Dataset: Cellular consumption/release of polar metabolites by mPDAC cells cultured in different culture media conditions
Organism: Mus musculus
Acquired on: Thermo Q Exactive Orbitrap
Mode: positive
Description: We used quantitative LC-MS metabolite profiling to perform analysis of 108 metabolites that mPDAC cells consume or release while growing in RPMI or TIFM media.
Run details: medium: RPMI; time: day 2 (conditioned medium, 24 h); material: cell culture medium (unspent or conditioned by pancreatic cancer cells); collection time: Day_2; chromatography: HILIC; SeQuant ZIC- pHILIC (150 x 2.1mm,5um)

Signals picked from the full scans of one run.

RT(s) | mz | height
22 | 117.104 | 5.6e4
22 | 239.150 | 5.4e4
44 | 185.202 | 4.4e4
73 | 239.150 | 5.6e4
86 | 171.186 | 9.2e4
92 | 144.983 | 6.3e5
95 | 376.319 | 4.5e4
102 | 146.981 | 2.6e5
107 | 700.314 | 2.7e5
107 | 670.310 | 2.6e5
108 | 72.701 | 6.4e5
108 | 91.407 | 5.4e5
108 | 591.497 | 4.6e5
108 | 480.335 | 4.6e5
108 | 893.691 | 4.3e5
108 | 784.585 | 3.6e5
108 | 783.573 | 3.4e5
109 | 670.469 | 6.1e5
109 | 647.459 | 5.5e5
109 | 818.581 | 5.0e5
109 | 830.687 | 4.6e5
109 | 659.288 | 4.3e5
109 | 617.628 | 3.6e5
109 | 371.316 | 3.3e5
109 | 776.627 | 2.5e5
111 | 523.457 | 5.4e5
111 | 804.680 | 5.2e5
111 | 451.290 | 4.9e5
111 | 806.664 | 4.9e5
111 | 86.626 | 4.6e5
111 | 548.408 | 4.5e5
111 | 433.332 | 4.0e5
111 | 90.188 | 3.3e5
111 | 411.562 | 3.2e5
111 | 846.683 | 3.1e5
111 | 86.850 | 2.9e5
112 | 793.662 | 6.3e5
112 | 646.662 | 5.5e5
112 | 648.467 | 5.5e5
112 | 350.414 | 5.1e5
112 | 341.306 | 5.0e5
112 | 942.635 | 5.0e5
112 | 159.582 | 4.9e5
112 | 570.459 | 4.6e5
112 | 184.731 | 4.4e5
112 | 88.965 | 4.3e5
112 | 806.570 | 4.3e5
112 | 149.338 | 4.3e5
112 | 458.324 | 4.1e5
112 | 453.289 | 4.0e5
112 | 264.962 | 4.0e5
112 | 108.151 | 3.7e5
112 | 128.710 | 3.7e5
112 | 91.296 | 3.4e5
112 | 152.946 | 3.2e5
112 | 232.649 | 3.1e5
112 | 206.679 | 3.0e5
112 | 115.618 | 2.9e5
112 | 85.214 | 2.8e5
112 | 206.175 | 2.7e5
112 | 117.451 | 2.7e5
112 | 86.625 | 2.3e5
113 | 795.773 | 6.4e5
113 | 355.369 | 6.1e5
113 | 70.925 | 5.9e5
113 | 604.443 | 4.9e5
113 | 622.314 | 4.9e5
113 | 116.000 | 4.4e5
113 | 341.053 | 4.4e5
113 | 91.297 | 4.4e5
113 | 82.625 | 4.3e5
113 | 832.763 | 4.2e5
113 | 79.288 | 4.1e5
113 | 98.834 | 4.0e5
113 | 88.631 | 3.9e5
113 | 173.116 | 3.8e5
113 | 667.712 | 3.7e5
113 | 109.809 | 3.7e5
113 | 144.156 | 3.7e5
113 | 360.176 | 3.6e5
113 | 734.570 | 3.6e5
113 | 155.739 | 3.5e5
113 | 138.008 | 3.4e5
113 | 82.513 | 3.4e5
113 | 119.329 | 3.3e5
113 | 167.061 | 3.3e5
113 | 138.054 | 3.2e5
113 | 237.908 | 3.2e5
113 | 87.298 | 3.2e5
113 | 644.647 | 3.1e5
114 | 748.595 | 6.0e5
114 | 335.065 | 5.6e5
114 | 753.782 | 5.2e5
114 | 523.469 | 4.7e5
114 | 224.296 | 4.6e5
114 | 586.862 | 4.3e5
114 | 388.343 | 4.3e5
114 | 838.630 | 4.3e5
114 | 245.196 | 4.2e5
114 | 336.327 | 4.1e5
